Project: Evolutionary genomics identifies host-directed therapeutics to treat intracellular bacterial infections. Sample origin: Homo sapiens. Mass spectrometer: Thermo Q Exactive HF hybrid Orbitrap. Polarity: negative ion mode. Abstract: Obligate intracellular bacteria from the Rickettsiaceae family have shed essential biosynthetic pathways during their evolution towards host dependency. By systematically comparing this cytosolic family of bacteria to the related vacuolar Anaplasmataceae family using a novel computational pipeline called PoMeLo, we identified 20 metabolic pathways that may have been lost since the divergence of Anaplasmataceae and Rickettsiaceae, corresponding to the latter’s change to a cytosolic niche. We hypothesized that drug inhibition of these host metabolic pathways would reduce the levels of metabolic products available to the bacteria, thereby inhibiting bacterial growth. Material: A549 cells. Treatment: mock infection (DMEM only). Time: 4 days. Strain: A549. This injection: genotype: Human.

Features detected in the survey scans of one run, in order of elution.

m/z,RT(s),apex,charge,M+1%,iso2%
63.956,422,1.7e5,-,-,-
285.814,422,1.7e5,-,-,-
145.051,422,1.6e5,-,-,-
144.066,422,1.6e5,-,-,-
220.853,422,1.5e5,-,-,-
112.999,422,1.3e5,-,-,-
63.957,422,1.3e5,-,-,-
122.025,422,1.1e5,-,-,-
260.816,423,3.3e5,-,-,-
195.803,423,3.6e5,-,-,-
212.075,423,2.6e5,-,-,-
199.796,423,1.8e5,-,-,-
102.949,423,1.1e5,-,-,-
316.723,423,1.1e5,-,-,-
128.035,424,1.2e6,-,-,-
133.067,424,5.0e5,-,-,-
199.854,424,3.6e5,-,-,-
177.845,424,1.6e5,-,-,-
388.632,424,1.1e5,-,-,-
125.873,424,8.1e5,-,-,-
203.844,424,6.0e5,-,-,-
163.847,424,5.5e5,-,-,-
127.870,424,4.6e5,-,-,-
165.844,424,2.1e5,-,-,-
206.840,424,1.9e5,-,-,-
159.860,424,1.9e5,-,-,-
99.009,424,1.2e5,-,-,-
126.905,425,8.6e5,-,-,-
161.850,425,4.8e5,-,-,-
208.837,425,2.8e5,-,-,-
199.794,425,2.6e5,-,-,-
211.831,425,3.2e5,-,-,-
233.155,425,2.3e5,-,-,-
122.894,425,1.9e5,-,-,-
197.791,425,1.4e5,-,-,-
195.794,425,1.2e5,-,-,-
181.837,426,1.2e6,-,-,-
187.038,426,2.2e5,-,-,-
129.019,426,1.0e5,-,-,-
151.061,426,2.0e5,-,-,-
197.067,426,1.6e5,-,-,-
228.070,426,1.5e5,-,-,-
189.035,426,1.1e5,-,-,-
199.819,426,1.0e5,-,-,-
298.807,426,1.4e5,-,-,-
201.870,427,1.2e5,-,-,-
90.988,427,2.6e5,-,-,-
439.684,427,1.5e5,-,-,-
434.579,427,1.1e5,-,-,-
121.029,427,1.0e5,-,-,-
75.009,428,5.7e5,-,-,-
183.834,428,4.0e5,-,-,-
199.873,428,1.9e5,-,-,-
441.681,428,1.6e5,-,-,-
443.678,428,1.2e5,-,-,-
84.009,428,1.2e5,-,-,-
197.791,428,1.0e5,-,-,-
195.801,429,2.7e5,-,-,-
199.796,429,1.4e5,-,-,-
189.869,429,1.3e5,-,-,-
144.923,430,1.3e5,-,-,-
213.872,430,1.1e5,-,-,-
215.868,430,1.3e6,-,-,-
297.869,430,1.0e6,-,-,-
299.866,430,9.5e5,-,-,-
217.865,430,7.5e5,-,-,-
261.892,430,7.1e5,-,-,-
92.928,430,5.8e5,-,-,-
301.863,430,4.3e5,-,-,-
263.889,430,3.9e5,-,-,-
199.857,430,3.0e5,-,-,-
162.876,430,2.7e5,-,-,-
255.897,430,1.5e5,-,-,-
170.902,430,1.3e5,-,-,-
100.934,430,1.2e5,-,-,-
239.852,430,1.1e5,-,-,-
240.104,431,7.1e5,1,12,-
219.862,431,1.5e5,-,-,-
276.017,431,1.1e5,-,-,-
257.740,431,1.0e5,-,-,-
130.087,431,1.7e5,-,-,-
282.084,432,1.0e6,1,13,-
318.061,432,7.4e5,1,11,29
187.038,432,5.2e5,-,-,-
195.763,432,3.4e5,-,-,-
197.067,432,2.5e5,-,-,-
195.822,432,2.3e5,-,-,-
601.153,432,1.7e5,-,-,-
225.897,432,1.4e5,-,-,-
152.048,432,1.3e5,-,-,-
220.083,432,1.3e5,-,-,-
162.077,432,1.0e5,-,-,-
197.758,433,5.1e5,-,-,-
151.061,433,2.5e5,-,-,-
189.035,433,2.3e5,-,-,-
183.043,433,1.4e5,-,-,-
328.090,433,1.2e5,-,-,-
173.926,433,1.2e5,-,-,-
391.994,433,1.2e5,-,-,-
265.851,434,7.0e5,-,-,-
221.842,434,6.1e5,-,-,-
197.755,434,5.7e5,-,-,-
195.759,434,4.6e5,-,-,-
247.112,434,3.4e5,-,-,-
199.751,434,2.7e5,-,-,-
197.759,435,3.9e5,-,-,-
213.880,435,1.1e5,-,-,-
257.899,435,1.0e5,-,-,-
182.896,435,1.6e5,-,-,-
257.895,435,1.5e5,-,-,-
223.839,435,1.3e5,-,-,-
215.140,436,5.7e5,1,11,-
235.109,436,1.9e5,-,-,-
255.744,436,1.1e5,-,-,-
267.848,436,4.7e5,-,-,-
160.880,436,3.6e5,-,-,-
160.850,436,1.4e5,-,-,-
190.072,436,1.2e5,-,-,-
332.008,437,1.5e5,-,-,-
195.864,437,1.4e5,-,-,-
346.963,438,4.1e5,-,-,-
285.094,438,4.0e5,-,-,-
348.960,438,2.2e5,-,-,-
382.940,438,2.0e5,-,-,-
336.091,438,2.0e5,-,-,-
320.075,438,1.8e5,-,-,-
384.937,438,1.5e5,-,-,-
64.519,438,1.2e5,-,-,-
255.747,438,1.3e5,-,-,-
169.834,439,1.1e5,-,-,-
94.925,439,3.8e5,-,-,-
164.797,439,1.3e5,-,-,-
160.878,440,3.9e5,-,-,-
162.876,440,3.6e5,-,-,-
146.046,440,1.8e5,-,-,-
92.928,440,5.4e5,-,-,-
172.868,441,5.4e5,-,-,-
154.928,441,1.3e5,-,-,-
160.061,441,2.5e5,-,-,-
160.834,441,2.3e5,-,-,-
197.858,441,1.9e5,-,-,-
160.880,442,5.4e5,-,-,-
146.938,442,4.6e5,-,-,-
315.833,442,3.6e5,1,12,72
235.926,442,2.9e5,-,-,-
91.019,442,2.4e5,-,-,-
160.850,442,2.3e5,-,-,-
164.875,442,1.6e5,-,-,-
174.865,442,1.1e5,-,-,-
141.868,442,9.9e4,-,-,-
190.928,442,1.3e6,1,3,11
187.861,442,1.0e6,-,-,-
170.871,442,8.8e5,-,-,-
180.900,442,6.6e5,-,-,-
189.858,442,6.0e5,-,-,-
126.881,442,4.9e5,-,-,-
160.835,442,2.8e5,-,-,-
160.848,442,1.9e5,-,-,-
180.973,442,1.3e5,-,-,-
191.855,442,1.3e5,-,-,-
222.842,442,1.2e5,-,-,-
188.933,442,1.1e5,-,-,-
128.878,443,2.8e5,-,-,-
136.910,443,2.4e5,-,-,-
275.880,443,9.8e4,-,-,-
162.833,444,2.1e5,-,-,-
231.932,444,8.0e5,-,-,-
293.974,444,1.3e5,-,-,-
138.860,445,2.3e5,-,-,-
125.900,445,1.8e5,-,-,-
320.092,445,1.7e5,-,-,-
225.062,445,1.3e6,-,-,-
222.098,445,1.1e6,-,-,-
268.104,445,7.5e5,1,6,-
123.902,445,4.9e5,-,-,-
119.035,445,3.5e5,-,-,-
326.903,445,3.1e5,-,-,-
113.024,445,3.0e5,-,-,-
161.045,445,2.8e5,-,-,-
293.049,445,2.8e5,-,-,-
220.083,445,2.6e5,-,-,-
258.916,445,2.0e5,-,-,-
71.014,445,2.0e5,-,-,-
143.035,445,1.9e5,-,-,-
101.024,445,1.5e5,-,-,-
134.047,445,1.4e5,-,-,-
334.076,445,1.1e5,-,-,-
316.874,445,1.1e5,-,-,-
113.989,446,5.9e5,-,-,-
394.891,446,4.2e5,-,-,-
112.962,446,3.8e5,-,-,-
104.954,446,3.8e5,-,-,-
114.990,446,2.0e5,-,-,-
646.856,446,1.5e5,-,-,-
714.844,446,1.2e5,-,-,-
98.907,446,2.1e5,-,-,-
719.858,446,1.1e5,-,-,-
68.996,448,2.5e5,-,-,-
91.019,448,2.0e5,-,-,-
154.996,448,9.8e4,-,-,-
172.941,448,1.8e5,-,-,-
238.932,449,9.2e5,-,-,-
306.919,449,8.6e5,-,-,-
308.916,449,2.8e5,-,-,-
510.881,449,2.5e5,-,-,-
112.979,450,1.1e6,-,-,-
170.944,450,4.5e5,-,-,-
442.894,450,3.6e5,-,-,-
68.996,450,3.2e5,-,-,-
180.963,450,3.1e5,-,-,-
180.982,450,2.8e5,-,-,-
240.929,450,2.7e5,-,-,-
793.864,450,2.5e5,-,-,-
444.891,450,1.6e5,-,-,-
522.915,450,4.0e5,-,-,-
248.887,451,6.7e5,-,-,-
374.906,451,5.8e5,-,-,-
316.843,451,4.3e5,-,-,-
248.945,451,3.7e5,-,-,-
384.795,451,2.3e5,-,-,-
93.008,451,1.6e5,-,-,-
386.940,451,7.9e5,-,-,-
249.036,451,5.7e5,-,-,-
657.889,451,5.6e5,-,-,-
181.020,451,4.2e5,-,-,-
317.056,451,3.8e5,-,-,-
385.080,451,2.1e5,-,-,-
691.881,452,2.4e5,-,-,-
130.228,452,1.3e5,-,-,-
758.867,452,8.1e5,1,25,-
67.988,452,1.4e5,-,-,-
248.976,453,3.7e5,-,-,-
180.982,453,3.0e5,-,-,-
861.350,453,2.2e5,-,-,-
453.926,453,1.3e6,-,-,-
759.369,453,2.7e5,-,-,-
623.393,453,2.4e5,-,-,-
96.236,453,2.0e5,-,-,-
376.904,453,1.9e5,-,-,-
113.231,453,1.8e5,-,-,-
726.878,453,1.4e5,-,-,-
860.848,454,1.3e6,-,-,-
113.233,454,1.5e5,-,-,-
691.381,454,3.0e5,-,-,-
62.240,454,7.1e5,-,-,-
62.242,454,4.9e5,-,-,-
79.237,454,4.5e5,-,-,-
894.842,454,4.0e5,-,-,-
84.991,454,3.8e5,-,-,-
79.239,454,3.7e5,-,-,-
68.996,454,3.4e5,-,-,-
578.869,454,2.6e5,-,-,-
589.399,454,1.3e5,-,-,-
622.892,455,1.0e6,1,12,-
589.901,455,9.2e5,1,32,-
112.648,455,5.3e5,-,-,-
113.325,455,5.0e5,-,-,-
657.387,455,3.9e5,-,-,-
725.375,455,3.8e5,-,-,-
96.234,455,2.6e5,-,-,-
793.362,455,2.2e5,-,-,-
827.356,455,1.9e5,-,-,-
65.434,455,1.4e5,-,-,-
72.988,455,1.3e5,-,-,-
690.879,455,1.2e6,-,-,-
454.927,455,5.8e5,-,-,-
826.855,455,5.2e5,-,-,-
228.049,455,1.2e5,-,-,-
521.914,455,9.8e5,-,-,-
861.851,455,2.2e5,-,-,-
658.890,455,1.9e5,-,-,-
384.907,455,1.8e5,-,-,-
65.435,455,1.3e5,-,-,-
225.061,456,1.1e5,-,-,-
130.231,456,1.0e5,-,-,-
249.028,457,3.9e5,-,-,-
222.098,458,7.0e5,-,-,-
180.928,458,5.7e5,-,-,-
182.977,458,5.3e5,-,-,-
248.949,458,3.2e5,-,-,-
317.056,458,3.1e5,-,-,-
268.104,458,2.9e5,-,-,-
385.079,458,1.3e5,-,-,-
82.972,458,1.2e5,-,-,-
117.019,458,1.2e5,-,-,-
84.009,458,1.1e5,-,-,-
157.012,460,1.7e5,-,-,-
180.982,461,2.1e5,-,-,-
91.020,461,1.4e5,-,-,-
691.882,462,1.9e5,-,-,-
759.869,462,1.7e5,-,-,-
589.400,462,1.1e5,-,-,-
623.394,464,1.7e5,-,-,-
317.056,464,3.1e5,-,-,-
68.996,464,2.7e5,-,-,-
249.035,466,4.9e5,-,-,-
384.906,466,1.2e5,-,-,-
180.965,466,2.3e5,-,-,-
895.343,466,1.8e5,-,-,-
520.887,466,1.3e5,-,-,-
248.892,467,4.4e5,-,-,-
180.982,467,2.1e5,-,-,-
231.135,467,2.0e5,-,-,-
248.054,468,2.1e5,-,-,-
249.032,468,5.8e5,-,-,-
317.051,468,3.9e5,-,-,-
316.840,468,2.5e5,-,-,-
385.072,468,2.1e5,-,-,-
187.109,468,2.1e5,-,-,-
316.969,468,2.0e5,-,-,-
510.881,468,1.4e5,-,-,-
112.992,469,8.5e5,3,34,-
384.798,469,1.3e5,-,-,-
248.885,470,3.6e5,-,-,-
384.792,470,1.2e5,-,-,-
113.005,470,1.2e6,-,-,-
278.115,470,3.6e5,-,-,-
346.102,470,2.2e5,-,-,-
385.078,471,1.1e5,-,-,-
91.020,472,1.9e5,-,-,-
161.045,472,1.0e5,-,-,-
259.982,473,1.0e5,-,-,-
227.077,473,9.2e5,1,12,-
97.012,473,2.3e5,-,-,-
124.007,473,7.9e5,-,-,-
179.056,473,6.7e5,-,-,-
248.888,473,3.4e5,-,-,-
174.041,473,3.2e5,-,-,-
191.995,473,3.1e5,-,-,-
68.996,473,2.4e5,-,-,-
316.843,473,2.0e5,-,-,-
188.000,473,1.7e5,-,-,-
302.695,473,1.4e5,-,-,-
327.970,473,1.3e5,-,-,-
759.868,473,1.0e5,-,-,-
128.035,474,6.5e5,-,-,-
157.012,474,1.1e5,-,-,-
317.046,474,1.0e5,-,-,-
217.119,474,4.3e5,-,-,-
249.030,474,2.8e5,-,-,-
133.067,474,2.5e5,-,-,-
90.987,474,2.1e5,-,-,-
248.976,474,1.7e5,-,-,-
201.054,474,1.2e5,-,-,-
264.010,474,1.2e5,-,-,-
225.062,474,7.3e5,-,-,-
182.075,474,3.1e5,-,-,-
285.107,474,2.0e5,-,-,-
119.035,474,1.1e5,-,-,-
196.023,475,2.0e5,-,-,-
249.036,476,1.8e5,-,-,-
827.355,476,1.4e5,-,-,-
259.130,476,1.3e5,-,-,-
317.057,476,1.2e5,-,-,-
245.114,477,1.1e5,-,-,-
269.021,477,1.1e5,-,-,-
247.039,477,2.1e5,-,-,-
266.989,478,2.1e5,-,-,-
241.081,478,1.3e5,-,-,-
173.093,478,1.0e6,1,7,-
96.970,478,7.8e5,-,-,-
135.030,478,5.2e5,-,-,-
578.869,478,1.3e5,-,-,-
199.001,479,5.9e5,-,-,-
166.975,479,1.6e5,-,-,-
510.882,479,1.4e5,-,-,-
530.866,479,1.1e5,-,-,-
123.902,479,1.5e5,-,-,-
394.891,480,4.2e5,-,-,-
91.019,480,2.5e5,-,-,-
112.981,480,1.2e5,-,-,-
258.146,480,4.8e5,1,12,-
126.905,480,6.5e5,-,-,-
128.959,480,1.8e5,-,-,-
462.878,480,1.7e5,-,-,-
136.863,481,7.5e5,-,-,-
112.982,481,1.1e5,-,-,-
259.130,481,4.9e5,1,11,-
305.079,481,4.0e5,1,10,-
138.860,481,1.1e5,-,-,-
112.965,482,1.9e5,-,-,-
90.989,482,1.7e5,-,-,-
373.066,482,1.4e5,1,14,-
441.054,482,1.2e5,1,12,-
91.020,483,2.4e5,-,-,-
326.903,483,2.3e5,-,-,-
88.040,483,2.7e5,-,-,-
285.107,483,2.2e5,-,-,-
61.988,484,3.8e5,-,-,-
278.114,484,1.3e5,-,-,-
220.007,484,1.4e5,-,-,-
203.017,485,7.8e5,1,7,-
198.050,485,7.9e5,1,5,-
176.000,485,6.4e5,-,-,-
245.114,485,5.2e5,1,10,-
266.038,485,2.3e5,-,-,-
187.109,485,1.5e5,-,-,-
188.021,485,1.3e5,-,-,-
192.989,485,1.1e5,-,-,-
63.962,485,1.0e5,-,-,-
